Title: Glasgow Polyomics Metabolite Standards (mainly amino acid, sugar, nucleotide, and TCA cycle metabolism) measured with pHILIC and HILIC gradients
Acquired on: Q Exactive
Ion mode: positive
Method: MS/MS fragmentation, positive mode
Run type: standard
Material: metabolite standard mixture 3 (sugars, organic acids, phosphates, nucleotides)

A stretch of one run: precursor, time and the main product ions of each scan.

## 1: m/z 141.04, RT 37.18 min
56.9651=100.0
62.9901=32.3
63.9979=64.8
67.9351=2.7
74.9754=5.1
76.9982=3.4
77.9880=2.3
79.0212=21.4
81.0171=2.1
86.0035=21.1
95.0089=26.1
95.0604=2.3
100.0243=3.0
117.9661=2.2
118.0349=4.4

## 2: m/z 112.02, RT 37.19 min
53.0026=3.1
55.0546=3.8
56.0579=3.7
56.9651=100.0
58.9611=5.7
59.9305=15.1
61.0399=9.0
62.9902=33.6
69.0700=13.8
70.0733=20.3
77.0127=4.2
78.0134=15.5
82.0111=39.1
86.0180=3.7
89.0019=3.1
91.0163=26.6
98.0073=9.5
100.0244=9.5

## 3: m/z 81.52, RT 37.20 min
56.9651=8.1
63.0067=25.4
64.0145=9.2
64.9859=3.0
65.9937=100.0

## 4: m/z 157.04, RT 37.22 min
53.9394=2.1
56.9651=21.7
61.0109=8.7
62.0187=2.4
63.9980=27.7
79.0212=100.0

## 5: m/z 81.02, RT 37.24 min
56.9651=3.5
63.0067=23.5
64.0145=7.1
64.9859=4.2
65.9937=100.0
81.0171=79.6

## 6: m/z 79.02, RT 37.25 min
61.0109=23.3
62.0187=7.4
62.9902=4.0
63.9979=100.0
79.0212=79.1

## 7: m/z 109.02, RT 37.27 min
53.9394=2.1
54.9378=2.7
56.9651=100.0
62.9901=37.2
63.9979=58.1
67.0543=3.2
70.9418=9.2
71.9402=12.0
74.9754=3.4
79.0212=20.4
84.0028=2.1
86.0036=19.3
86.0059=3.6
86.9932=2.5
88.9524=8.0
89.9508=2.3
93.0058=2.2
95.0088=45.0

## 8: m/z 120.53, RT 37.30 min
56.9651=57.9
61.0109=13.3
62.0187=3.3
62.9902=20.8
63.9980=82.4
76.9983=4.5
79.0212=100.0
80.0246=4.6
86.0036=35.6
86.9931=2.3
95.0089=35.1
104.0141=4.3

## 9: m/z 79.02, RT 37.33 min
61.0109=23.1
62.0187=7.0
62.9901=3.7
63.9979=100.0
79.0212=77.8

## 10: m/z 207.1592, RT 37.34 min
53.0026=6.3
55.0546=30.4
56.9650=6.0
57.0702=59.1
59.0494=2.1
83.0855=7.8
89.0597=100.0
101.0961=14.0
107.0702=9.2
130.0862=2.6
133.0860=6.5

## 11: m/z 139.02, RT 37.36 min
56.9651=100.0
61.0109=4.1
61.0399=4.5
62.9901=2.7
63.9980=15.9
74.9754=2.9
79.0212=51.8
115.9700=2.2

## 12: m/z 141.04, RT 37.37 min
56.9651=100.0
62.9901=32.7
63.9979=65.2
67.9350=3.6
74.9754=4.4
76.9982=4.0
77.9879=2.6
79.0212=23.8
81.0170=2.9
86.0036=27.0
95.0089=27.4
95.0604=2.3
100.0243=4.0
104.0142=2.4
117.9661=2.1
118.0349=2.7
